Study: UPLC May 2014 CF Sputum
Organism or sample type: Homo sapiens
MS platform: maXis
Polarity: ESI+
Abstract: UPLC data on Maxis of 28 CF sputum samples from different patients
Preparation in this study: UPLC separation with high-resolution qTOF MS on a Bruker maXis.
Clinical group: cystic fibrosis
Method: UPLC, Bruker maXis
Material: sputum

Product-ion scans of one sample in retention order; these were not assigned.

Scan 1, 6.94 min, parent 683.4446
104.105	820
122.923	865
295.155	805
341.300	999
371.155	775
401.190	760
410.269	790
515.016	999
562.005	924
582.035	880

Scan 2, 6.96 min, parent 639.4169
184.073	171
323.345	89
339.151	94
365.134	89
380.348	129
384.278	87
526.176	106
577.401	84
581.266	84
639.414	999

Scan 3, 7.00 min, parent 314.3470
97.106	941
106.955	826
112.027	826
149.028	845
170.918	999
192.943	941
260.007	922
277.109	864
283.096	922
296.328	826

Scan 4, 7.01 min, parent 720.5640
184.073	999
184.946	97
185.079	101
187.029	85
461.213	113
542.485	125
666.482	375
666.560	117
680.483	101
720.569	82

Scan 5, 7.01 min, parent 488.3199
171.064	532
176.994	999
252.158	476
273.964	532
323.245	495
370.202	504
417.193	495
445.273	980
447.274	728
485.253	458

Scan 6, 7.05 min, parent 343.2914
115.055	535
135.039	494
151.148	494
155.082	535
183.809	596
184.069	747
251.135	898
263.993	565
264.282	545
341.265	999

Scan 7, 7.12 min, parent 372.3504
104.071	414
107.090	342
112.014	435
178.133	350
240.108	342
245.060	364
270.230	342
273.213	335
311.297	999
324.321	678

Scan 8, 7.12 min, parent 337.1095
116.035	470
178.976	450
189.044	470
190.078	500
195.000	549
198.992	999
203.107	539
216.057	470
243.065	460
267.125	500

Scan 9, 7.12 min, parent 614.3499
104.106	804
131.002	539
224.038	433
309.218	486
469.414	451
487.277	999
490.311	530
526.199	469
546.356	513
557.398	681

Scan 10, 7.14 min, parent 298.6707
112.027	661
136.930	999
141.055	605
149.094	788
155.101	619
165.139	676
184.981	830
206.977	676
239.120	689
281.045	676

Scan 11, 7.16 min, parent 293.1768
64.034	448
99.047	999
101.056	448
112.027	614
117.010	437
118.924	531
131.003	510
136.936	468
140.955	541
176.978	479

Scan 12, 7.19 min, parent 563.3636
163.157	325
293.176	999
297.240	251
353.216	251
448.217	261
471.259	251
484.749	251
489.214	458
561.336	295
561.363	340

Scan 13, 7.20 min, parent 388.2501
171.066	921
231.092	796
240.089	749
267.151	859
295.175	765
296.341	780
297.290	921
302.891	999
333.012	734
357.244	812

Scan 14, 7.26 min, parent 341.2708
135.115	470
137.106	418
165.165	435
179.109	350
184.070	999
191.067	367
242.929	367
264.275	359
314.834	478
341.269	393

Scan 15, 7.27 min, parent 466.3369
130.031	608
184.077	624
264.265	599
294.318	616
362.259	999
362.760	749
363.281	491
371.770	891
418.209	516
419.196	575

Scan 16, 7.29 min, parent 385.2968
91.077	389
111.042	345
139.087	375
176.102	573
180.912	353
181.082	426
265.211	345
312.960	419
341.840	375
385.292	999

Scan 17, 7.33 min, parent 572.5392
224.148	504
342.204	478
358.730	546
448.251	461
489.497	470
526.503	999
526.993	760
527.049	794
570.262	580
570.431	538

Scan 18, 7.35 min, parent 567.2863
115.029	188
307.194	168
318.142	143
390.862	140
426.698	140
432.719	149
439.779	143
466.257	166
565.125	166
567.280	999

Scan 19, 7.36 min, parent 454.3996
109.104	565
111.118	478
210.207	565
241.141	467
264.267	510
299.117	706
363.198	999
364.258	608
370.267	489
395.693	500

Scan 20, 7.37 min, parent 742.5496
93.881	141
184.074	999
185.074	174
343.394	144
385.246	149
560.468	147
594.831	166
601.518	166
641.200	147
703.512	160

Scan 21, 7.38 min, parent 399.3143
136.936	481
153.053	574
187.067	435
209.116	481
247.941	490
298.251	435
303.133	509
311.284	527
366.405	462
399.313	999

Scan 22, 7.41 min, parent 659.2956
135.008	344
162.992	372
168.063	310
254.106	365
286.051	317
361.255	310
499.437	365
504.328	317
656.903	324
659.291	999

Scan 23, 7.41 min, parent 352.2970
85.069	145
125.005	161
151.096	145
164.111	140
183.106	150
184.074	999
184.987	140
264.269	646
265.277	298
329.744	182

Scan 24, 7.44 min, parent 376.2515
95.087	674
105.035	787
109.112	649
132.057	762
136.107	999
144.091	674
184.068	724
265.121	674
303.130	811
305.979	662

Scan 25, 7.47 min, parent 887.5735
117.068	313
237.064	335
265.007	269
283.018	340
341.304	401
429.330	258
539.348	296
627.535	999
628.531	505
725.559	269

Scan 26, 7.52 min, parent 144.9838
62.621	510
105.956	271
131.959	999
133.962	380

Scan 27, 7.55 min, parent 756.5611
123.046	141
184.071	999
256.085	121
281.042	110
343.158	112
382.262	115
486.857	128
508.221	105
575.500	132
725.551	148

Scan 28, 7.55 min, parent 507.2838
175.053	470
179.080	495
189.088	470
243.966	563
277.116	495
293.235	478
313.206	632
406.016	495
415.228	999
505.343	580

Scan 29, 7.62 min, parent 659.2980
218.810	846
226.946	784
295.178	815
302.209	923
302.232	907
331.245	969
377.230	999
378.242	784
388.245	953
429.264	876

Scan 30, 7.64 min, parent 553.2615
121.104	898
140.962	898
164.989	999
184.070	931
191.174	999
219.086	931
225.112	999
251.091	948
302.228	914
343.194	880

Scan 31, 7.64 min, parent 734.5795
100.004	125
124.999	131
151.008	112
184.073	999
185.077	262
185.112	110
231.144	114
346.355	131
361.268	131
732.537	144

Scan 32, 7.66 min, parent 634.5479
301.139	119
302.208	140
302.247	298
303.253	154
304.260	322
305.259	186
353.266	999
354.267	319
581.241	351
582.261	159

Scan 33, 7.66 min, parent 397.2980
111.078	761
160.958	714
188.121	824
287.182	856
289.116	809
292.306	888
304.274	745
309.939	761
313.217	999
331.157	936

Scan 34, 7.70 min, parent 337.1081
109.102	281
152.105	218
152.974	134
165.093	155
195.087	131
196.088	155
224.128	999
225.131	292
227.138	176
335.182	145

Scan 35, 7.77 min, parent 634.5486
149.996	73
174.172	75
302.240	151
304.259	433
305.262	101
353.265	999
353.332	78
354.269	203
490.359	75
581.242	233

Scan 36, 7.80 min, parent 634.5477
304.260	714
304.328	98
305.270	190
353.184	89
353.266	999
353.321	86
354.269	272
357.330	104
525.171	86
581.238	173

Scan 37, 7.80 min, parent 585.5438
101.056	120
301.069	122
302.215	146
304.258	999
305.256	305
337.205	150
371.264	144
422.268	118
468.250	124
583.891	124

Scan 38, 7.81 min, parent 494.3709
142.023	237
185.089	257
220.929	262
304.266	242
322.344	999
340.357	257
350.124	267
403.183	267
420.331	242
491.363	257

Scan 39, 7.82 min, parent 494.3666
150.066	194
195.114	213
225.074	182
280.035	197
322.347	999
323.344	376
340.357	290
420.319	194
477.378	182
491.405	244

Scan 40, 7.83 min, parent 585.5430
256.272	160
304.258	999
304.312	163
305.261	276
331.229	196
331.264	236
333.139	160
345.123	196
372.262	160
401.261	193

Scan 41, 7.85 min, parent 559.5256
215.957	182
256.262	191
278.239	286
295.181	227
304.260	999
304.325	158
305.265	277
347.221	161
367.273	170
376.263	197

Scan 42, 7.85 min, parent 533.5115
119.084	446
151.084	400
235.129	360
249.160	386
251.120	380
278.246	999
410.273	366
423.198	493
445.229	360
531.362	460

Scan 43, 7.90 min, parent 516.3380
220.138	652
231.145	454
232.148	504
248.120	545
283.025	454
348.365	999
350.267	487
353.279	446
363.226	528
406.275	479

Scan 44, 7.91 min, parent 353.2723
93.069	287
116.029	302
123.046	282
125.001	870
163.079	292
184.074	806
227.066	287
257.276	307
264.266	999
335.928	317

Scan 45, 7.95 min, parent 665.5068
117.092	263
184.075	228
305.088	248
319.274	236
333.242	294
335.117	232
335.219	999
353.274	329
457.224	205
515.349	209

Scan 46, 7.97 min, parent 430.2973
117.070	711
189.019	893
231.108	923
289.136	939
295.226	863
313.206	893
331.215	999
335.215	741
375.261	802
427.236	833

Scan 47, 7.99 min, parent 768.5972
147.049	83
184.073	999
184.099	150
187.083	86
195.001	234
415.172	83
577.506	120
585.492	92
627.525	113
766.566	102

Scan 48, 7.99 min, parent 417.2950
112.025	362
277.156	293
304.263	536
349.212	999
350.211	289
362.264	417
372.261	463
373.769	330
380.260	353
415.212	376

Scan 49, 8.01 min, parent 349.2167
112.027	345
112.991	453
121.122	367
125.006	302
149.021	395
184.075	999
198.226	338
264.279	496
265.279	280
335.168	288

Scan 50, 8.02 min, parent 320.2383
119.015	402
122.001	695
123.006	608
124.008	510
131.003	999
151.008	445
154.943	510
159.117	576
168.063	532
302.203	521

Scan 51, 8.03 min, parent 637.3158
128.140	211
229.138	211
371.772	203
393.083	378
477.265	211
525.177	549
581.242	999
582.244	352
583.243	272
633.413	236

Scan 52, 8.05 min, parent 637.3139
134.036	122
147.112	127
353.270	127
354.274	187
525.175	353
525.309	122
563.282	129
581.235	999
582.246	238
635.406	145

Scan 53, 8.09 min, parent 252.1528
103.023	400
103.039	481
112.026	999
134.103	355
156.091	437
162.034	340
171.030	422
179.037	340
187.037	385
235.039	340

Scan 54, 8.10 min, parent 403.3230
135.120	999
142.025	761
195.059	698
222.010	714
224.038	967
237.098	730
285.268	714
303.237	825
313.143	745
334.218	920

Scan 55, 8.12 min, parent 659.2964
184.057	588
309.117	555
323.205	622
377.321	999
425.372	577
430.386	577
489.774	566
559.420	566
575.438	599
623.991	633

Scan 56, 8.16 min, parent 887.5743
326.251	236
341.302	322
518.475	228
553.279	359
605.557	216
627.532	999
628.535	689
629.542	220
734.400	216
756.547	232

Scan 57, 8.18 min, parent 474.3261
177.116	802
179.178	757
185.081	772
188.100	908
344.850	848
356.906	802
379.750	727
382.763	999
384.769	742
471.108	787

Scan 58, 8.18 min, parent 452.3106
134.089	860
163.079	937
235.121	784
240.212	799
265.175	999
293.258	799
328.031	830
383.191	815
418.221	799
450.755	907

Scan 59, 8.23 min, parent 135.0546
116.974	326
119.058	999
120.083	408

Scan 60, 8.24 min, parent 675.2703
123.040	344
209.085	357
306.168	331
359.236	363
404.254	350
581.242	999
582.240	383
637.309	947
638.314	441
671.413	493
